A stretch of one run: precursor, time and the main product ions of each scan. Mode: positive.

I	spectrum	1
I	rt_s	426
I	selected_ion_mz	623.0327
Product m/z	abundance
623.0325	0.98
558.0168	0.37
541.0066	0.13
540.0068	1.00
477.9888	0.41
475.9940	0.25
457.9828	0.05
455.9875	0.17
415.9736	0.15
413.9780	0.15
395.9698	0.05
393.9697	0.23
373.9644	0.05
353.9561	0.06
351.9605	0.09
333.9497	0.05
331.9528	0.14
329.9597	0.04
290.9272	0.04
289.9414	0.06
287.9463	0.04
269.9363	0.05

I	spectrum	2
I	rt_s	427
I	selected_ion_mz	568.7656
Product m/z	abundance
429.2317	0.13
397.2064	0.42
369.2144	0.26
313.1596	0.13
312.1504	0.45
284.1245	0.98
230.1109	0.45
229.1546	0.24
226.1192	0.13
214.1163	0.21
201.1224	0.43
199.0670	0.12
197.1345	0.17
193.0968	0.13
187.1287	0.16
187.1087	0.12
186.1229	1.00
173.1295	0.15
169.0973	0.20
155.0815	0.12
141.1010	0.23
127.0854	0.18

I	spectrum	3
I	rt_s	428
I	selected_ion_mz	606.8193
Product m/z	abundance
472.2307	0.06
366.2162	0.05
365.2205	0.16
365.1874	0.05
338.2235	0.11
337.2239	0.35
252.1340	0.12
251.0994	0.06
245.1348	0.09
244.1263	0.15
241.0812	0.05
240.1720	0.06
231.1147	0.09
230.1124	1.00
229.1577	0.13
217.1342	0.06
215.1383	0.06
213.0853	0.17
183.1516	0.13
155.0827	0.11
136.0758	0.32
132.0994	0.05

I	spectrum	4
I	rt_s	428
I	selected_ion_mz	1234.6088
Product m/z	abundance
1234.6096	1.00
890.4836	0.08
889.5045	0.07
799.3403	0.13
798.3259	0.30
776.3635	0.07
688.3500	0.06
595.3279	0.10
594.3273	0.16
574.2548	0.18
546.2585	0.08
411.1895	0.11
404.2130	0.07
366.1692	0.10
365.2188	0.11
344.1826	0.09
340.1503	0.07
279.1685	0.06
268.1650	0.07
229.1577	0.10
203.1086	0.21
175.1138	0.08

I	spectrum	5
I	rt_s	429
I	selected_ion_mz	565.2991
Product m/z	abundance
559.2867	0.11
496.2780	0.06
469.2559	0.06
468.2441	0.23
446.2025	0.17
397.2095	0.07
339.1989	0.11
335.1725	0.08
312.1545	0.10
284.1289	0.21
244.1331	0.10
231.1178	0.07
230.1136	1.00
229.1539	0.08
227.1154	0.07
226.1180	0.39
221.0917	0.30
213.0887	0.14
194.0981	0.07
193.0977	0.73
186.1241	0.17
169.0925	0.07

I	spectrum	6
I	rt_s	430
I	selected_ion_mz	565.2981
Product m/z	abundance
559.2914	0.17
553.3354	0.06
468.2441	0.20
446.2037	0.19
397.1991	0.07
339.1988	0.14
337.1463	0.06
312.1515	0.09
284.1213	0.08
257.1549	0.06
244.1311	0.13
230.1121	1.00
229.1528	0.07
227.0977	0.06
226.1176	0.32
221.0910	0.36
213.0860	0.13
201.1239	0.09
194.0977	0.06
193.0961	0.74
186.1220	0.21
116.0722	0.08

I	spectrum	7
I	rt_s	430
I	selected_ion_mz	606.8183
Product m/z	abundance
594.3238	0.09
472.2478	0.07
399.2073	0.09
366.2293	0.10
365.2178	0.31
338.2289	0.10
337.2247	0.24
252.1345	0.13
245.1251	0.14
244.1279	0.15
231.1201	0.07
230.1147	1.00
229.1522	0.17
219.1325	0.08
217.1345	0.14
213.0856	0.23
211.1472	0.11
183.1482	0.16
155.0814	0.25
136.0753	0.39
133.0620	0.12
102.0581	0.07

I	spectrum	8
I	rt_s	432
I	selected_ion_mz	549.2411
Product m/z	abundance
501.1932	0.19
467.1515	0.09
420.1454	0.09
369.1401	0.22
327.1317	0.12
260.1234	0.11
258.1086	0.12
244.1278	0.12
244.0914	0.23
241.0815	0.19
240.0892	0.13
230.1615	0.13
230.1052	0.09
229.1550	1.00
213.0889	0.10
198.0864	0.09
195.0763	0.12
183.1519	0.18
167.0843	0.12
136.0726	0.19
120.0808	0.14
101.0730	0.09

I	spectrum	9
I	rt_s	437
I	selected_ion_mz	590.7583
Product m/z	abundance
579.1786	0.26
531.2086	0.12
455.2867	0.11
356.2210	0.41
352.1599	0.15
324.1748	0.11
298.1524	0.10
281.1212	0.12
270.1098	0.13
259.0918	0.20
245.1159	0.15
244.1259	0.21
243.1340	1.00
229.1538	0.33
229.1119	0.13
227.1053	0.10
215.1371	0.41
212.1031	0.16
195.0701	0.11
187.1062	0.16
148.0603	0.21
120.0761	0.17

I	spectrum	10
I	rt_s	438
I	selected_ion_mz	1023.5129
Product m/z	abundance
1023.5114	1.00
924.4990	0.03
923.4102	0.02
912.4363	0.02
911.4298	0.03
910.4351	0.06
649.3327	0.02
595.3449	0.02
583.3346	0.02
540.1803	0.02
496.2754	0.04
468.2790	0.04
440.2575	0.03
397.2148	0.02
383.2294	0.05
383.1903	0.04
344.1807	0.03
245.1299	0.03
245.1117	0.03
229.1539	0.03
226.1146	0.03
169.1314	0.03

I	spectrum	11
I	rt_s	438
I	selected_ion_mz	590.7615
Product m/z	abundance
481.2077	0.12
456.2872	0.10
453.2124	0.10
384.1487	0.12
356.2195	0.48
352.1649	0.21
324.1654	0.14
281.1241	0.27
270.1059	0.13
259.0959	0.12
245.1190	0.11
244.1245	0.15
243.1347	1.00
241.0830	0.19
226.1129	0.14
215.1383	0.41
212.1046	0.19
200.0630	0.10
167.0789	0.10
148.0606	0.44
130.0519	0.14
102.0554	0.32

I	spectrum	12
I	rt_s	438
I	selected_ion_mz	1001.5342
Product m/z	abundance
628.3561	0.03
627.3472	0.20
473.2417	0.05
472.2428	0.06
399.2102	0.09
385.2335	0.08
384.2300	0.14
383.2280	1.00
344.1779	0.06
342.1794	0.05
337.2257	0.08
286.1760	0.25
267.1411	0.04
246.1335	0.03
245.1236	0.11
244.1306	0.04
230.1613	0.04
230.1121	0.04
229.1541	0.43
217.1308	0.09
215.1349	0.07
212.1405	0.03

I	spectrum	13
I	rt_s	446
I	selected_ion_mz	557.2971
Product m/z	abundance
540.1870	0.09
362.1940	0.10
361.1965	0.10
360.1906	0.72
339.2001	0.08
295.1652	0.17
264.1429	0.23
263.1384	1.00
254.1522	0.10
251.1286	0.12
247.1274	0.08
245.1132	0.25
243.1436	0.14
230.1166	0.09
229.1536	0.13
229.1194	0.15
227.0994	0.08
215.1018	0.08
199.1067	0.11
187.1123	0.09
179.0675	0.08
120.0793	0.10

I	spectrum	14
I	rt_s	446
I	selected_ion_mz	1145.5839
Product m/z	abundance
1145.5901	1.00
910.4035	0.03
800.4374	0.03
785.2682	0.03
653.3777	0.05
594.3238	0.03
540.1871	0.07
504.2506	0.03
421.2262	0.03
383.2290	0.03
376.1935	0.04
308.2588	0.03
307.1675	0.03
295.1582	0.03
294.1015	0.03
259.0998	0.03
245.1130	0.06
244.1319	0.04
229.1539	0.05
218.1391	0.03
168.0563	0.03
132.1006	0.03

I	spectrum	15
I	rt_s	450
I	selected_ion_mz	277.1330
Product m/z	abundance
277.1340	1.00
262.1089	0.06
261.1010	0.08
233.0666	0.10
230.1373	0.05
208.0347	0.08
187.0620	0.04
185.0700	0.03
184.0946	0.04
184.0750	0.03
183.0908	0.20
180.0402	0.09
171.0931	0.03
160.1015	0.04
158.0624	0.04
144.0603	0.03
136.0536	0.03
134.0614	0.04
134.0355	0.03
129.0668	0.03
107.0487	0.04
103.0551	0.03

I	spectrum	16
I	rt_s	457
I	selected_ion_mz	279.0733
Product m/z	abundance
277.1362	0.05
261.0587	0.06
251.0809	0.07
235.1115	0.04
234.0670	0.09
233.1282	0.10
233.0669	0.50
219.0555	0.09
209.0366	0.13
208.0339	0.28
187.0635	0.11
181.0447	0.12
180.0401	1.00
164.1059	0.04
164.0434	0.20
162.0318	0.07
152.0394	0.06
136.0447	0.07
134.0325	0.17
124.0393	0.04
108.0458	0.06
107.0895	0.04

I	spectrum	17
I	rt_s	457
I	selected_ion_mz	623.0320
Product m/z	abundance
623.0307	1.00
558.0160	0.32
541.0090	0.12
540.0056	0.97
478.9858	0.05
477.9896	0.40
475.9934	0.23
457.9812	0.06
455.9880	0.21
415.9724	0.16
413.9772	0.13
395.9654	0.05
393.9701	0.22
373.9624	0.05
353.9543	0.05
351.9600	0.08
331.9518	0.09
291.9390	0.04
290.9276	0.04
289.9446	0.05
287.9465	0.04
269.9357	0.04

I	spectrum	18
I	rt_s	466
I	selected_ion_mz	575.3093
Product m/z	abundance
572.0404	0.11
537.3058	0.10
523.2884	0.12
409.2492	0.14
359.1671	0.11
308.2066	0.20
295.1693	0.09
294.0862	0.09
287.1507	0.10
272.1682	0.14
270.1432	0.12
245.1186	0.15
229.1626	0.10
229.0989	0.09
216.1453	0.13
215.1398	1.00
211.1402	0.13
195.1105	0.12
184.0736	0.09
183.1470	0.12
166.0883	0.10
110.0670	0.09

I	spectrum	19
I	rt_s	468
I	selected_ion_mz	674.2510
Product m/z	abundance
671.2744	0.07
343.1112	0.08
333.1488	0.12
332.1449	1.00
314.1341	0.09
301.1117	0.06
296.1250	0.11
291.1326	0.06
284.1385	0.13
245.0781	0.07
244.1280	0.08
236.0960	0.09
235.0946	0.30
229.1539	0.14
228.1363	0.08
227.0972	0.07
211.1434	0.08
185.0920	0.35
183.1499	0.06
157.0975	0.14
147.0740	0.08
120.0807	0.07

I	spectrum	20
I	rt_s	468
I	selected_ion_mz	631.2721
Product m/z	abundance
485.2058	0.05
412.1835	0.07
358.1776	0.05
356.1682	0.05
283.1537	0.07
276.1173	0.08
258.1092	0.23
257.0950	0.07
244.1304	0.09
241.0807	0.10
231.1006	0.05
230.0983	0.10
229.0984	1.00
215.1371	0.06
212.0954	0.05
197.1305	0.06
188.0708	0.06
185.0794	0.06
184.0762	0.25
183.0897	0.15
147.0740	0.13
116.0707	0.04

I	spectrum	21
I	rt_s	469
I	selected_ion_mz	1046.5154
Product m/z	abundance
1046.5092	1.00
1044.3721	0.05
677.1868	0.06
663.2065	0.06
638.3299	0.07
613.2068	0.06
604.3180	0.06
540.1801	0.06
443.2402	0.05
383.2326	0.05
376.1727	0.05
369.1419	0.06
365.1458	0.05
342.1829	0.05
314.1460	0.06
261.1258	0.05
259.0952	0.07
258.1099	0.06
257.1020	0.06
245.1124	0.19
244.1275	0.09
136.0696	0.06

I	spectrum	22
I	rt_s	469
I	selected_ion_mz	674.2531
Product m/z	abundance
363.2336	0.09
333.1505	0.28
332.1440	1.00
319.1490	0.09
314.1307	0.10
269.1817	0.09
244.1332	0.17
241.0743	0.09
240.0964	0.10
236.0969	0.13
235.0915	0.51
230.1233	0.11
229.1565	0.32
217.0792	0.09
199.0714	0.09
197.1280	0.09
186.1127	0.08
185.0887	0.54
168.0617	0.11
157.0974	0.22
120.0782	0.09
116.0715	0.08

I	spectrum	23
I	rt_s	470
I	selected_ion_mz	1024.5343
Product m/z	abundance
781.4353	0.15
780.4201	0.24
653.3712	0.21
652.3687	0.59
584.3254	0.13
583.3197	0.48
540.2849	0.48
539.2844	1.00
511.2873	0.22
486.2651	0.11
455.2660	0.25
393.2204	0.24
392.2179	0.55
373.1737	0.33
355.1609	0.16
342.1802	0.21
314.1843	0.19
295.1617	0.78
246.1158	0.12
245.1127	0.73
229.1566	0.13
209.0891	0.12

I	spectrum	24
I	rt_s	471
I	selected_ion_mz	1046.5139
Product m/z	abundance
1046.5125	1.00
798.3182	0.04
696.2287	0.06
654.3648	0.03
644.3943	0.03
603.2176	0.03
583.3196	0.04
562.1501	0.04
537.2805	0.03
523.2022	0.03
485.2359	0.03
409.2438	0.04
383.2316	0.04
360.1887	0.03
344.1778	0.07
332.1433	0.05
326.2110	0.03
296.1721	0.03
245.1158	0.05
229.1521	0.09
216.1364	0.03
106.0474	0.03

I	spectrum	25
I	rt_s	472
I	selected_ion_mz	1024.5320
Product m/z	abundance
780.4272	0.23
653.3743	0.16
652.3685	0.52
584.3283	0.16
583.3300	0.54
540.2851	0.46
539.2842	1.00
512.2930	0.20
511.2924	0.45
486.2613	0.13
455.2705	0.14
393.2198	0.23
392.2181	0.82
373.1718	0.32
356.1492	0.18
355.1605	0.25
342.1798	0.12
314.1857	0.24
296.1653	0.14
295.1647	0.83
245.1122	0.47
148.0597	0.08

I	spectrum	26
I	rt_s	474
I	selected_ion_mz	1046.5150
Product m/z	abundance
1046.5184	1.00
1043.4158	0.01
918.4818	0.01
917.4847	0.02
849.4174	0.02
696.2040	0.01
654.1974	0.01
653.2575	0.02
583.3450	0.01
583.3099	0.01
403.1626	0.01
399.2068	0.02
360.1412	0.01
344.1749	0.02
316.1986	0.02
246.1145	0.03
245.1144	0.04
244.1326	0.02
229.1528	0.02
226.1703	0.01
211.1414	0.02
183.1601	0.01

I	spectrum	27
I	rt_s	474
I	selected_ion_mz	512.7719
Product m/z	abundance
486.2698	0.12
456.2727	0.09
455.2663	0.21
394.1689	0.10
392.2179	0.20
359.2006	0.08
358.2107	0.17
342.1776	0.18
295.1665	0.41
284.1269	0.09
283.1291	0.08
246.1192	0.19
245.1175	1.00
229.1583	0.17
227.1024	0.18
218.1354	0.20
217.1333	0.30
209.0952	0.12
208.1015	0.08
163.0733	0.08
148.0565	0.13
120.0839	0.14

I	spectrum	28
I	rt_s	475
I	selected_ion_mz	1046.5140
Product m/z	abundance
1046.5151	1.00
1044.4989	0.01
1029.4877	0.02
849.4043	0.02
798.3223	0.02
698.2758	0.01
697.2468	0.02
583.3301	0.03
572.2177	0.01
539.2809	0.02
509.2269	0.02
474.2249	0.02
440.2457	0.02
376.1877	0.02
344.1789	0.03
277.0574	0.01
246.1184	0.02
245.1134	0.03
244.1272	0.04
230.1091	0.02
229.1526	0.03
169.1297	0.02

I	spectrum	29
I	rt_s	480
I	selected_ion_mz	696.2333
Product m/z	abundance
696.2330	1.00
622.0300	0.33
568.1863	0.12
567.1970	0.26
454.1956	0.11
453.1943	0.47
369.1811	0.08
354.1323	0.08
344.1794	0.07
325.1645	0.09
324.1482	0.19
318.1392	0.07
317.1484	0.08
305.1839	0.07
300.1125	0.08
266.0209	0.08
263.1241	0.07
245.1211	0.12
229.1561	0.13
217.0860	0.09
203.1061	0.08
183.1514	0.08

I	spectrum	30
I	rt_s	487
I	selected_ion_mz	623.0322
Product m/z	abundance
623.0329	0.92
559.0217	0.04
558.0182	0.34
541.0094	0.14
540.0083	1.00
478.9870	0.05
477.9906	0.40
475.9954	0.25
457.9867	0.06
455.9883	0.24
415.9738	0.16
413.9774	0.17
395.9674	0.06
393.9700	0.25
353.9563	0.04
351.9599	0.12
333.9506	0.04
331.9536	0.12
329.9571	0.04
311.9471	0.04
290.9287	0.05
289.9416	0.08

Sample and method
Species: Cutibacterium acnes
Acquired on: maXis
Time: day 8
Treatment: monoculture
Strain: KPA171202
Material: culture supernatant
Extract: methanol-water (4:1)
Medium: BHI broth, anaerobic
Project: C.acnes and S.aureus BHI coculture
Keywords: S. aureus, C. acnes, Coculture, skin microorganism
